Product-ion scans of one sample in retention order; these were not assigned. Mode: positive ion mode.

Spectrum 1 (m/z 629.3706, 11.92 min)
142.9445 70
615.3356 59
629.3713 999

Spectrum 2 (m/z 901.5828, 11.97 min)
503.2360 76
531.2383 275
532.2460 168
559.2339 195
560.2380 119
563.2694 452
564.2653 118
590.2524 131
591.2590 777
592.2592 478
593.2632 206
622.2767 139
623.2836 569
624.2893 158
625.2878 76
869.5546 132
870.5605 77
901.5821 999

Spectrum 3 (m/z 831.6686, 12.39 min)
207.0981 203
211.2027 118
291.1943 87
309.2054 97
473.3242 142
474.3360 121
501.3500 104
502.3517 84
523.4688 101
545.4501 176
585.4424 90
617.4654 62
657.4896 91
729.5647 589
730.5659 328
731.5649 162
814.6683 69
831.6665 999

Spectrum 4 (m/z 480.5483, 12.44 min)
478.3185 112
480.5487 999

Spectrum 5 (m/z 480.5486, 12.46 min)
242.2808 85
480.5468 999

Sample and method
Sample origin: Cyanobacteria
MS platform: maXis
Study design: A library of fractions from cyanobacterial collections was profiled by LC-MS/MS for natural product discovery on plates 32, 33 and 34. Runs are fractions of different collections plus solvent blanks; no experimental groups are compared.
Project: Cyanobacteria Plate 32 33 34
Repository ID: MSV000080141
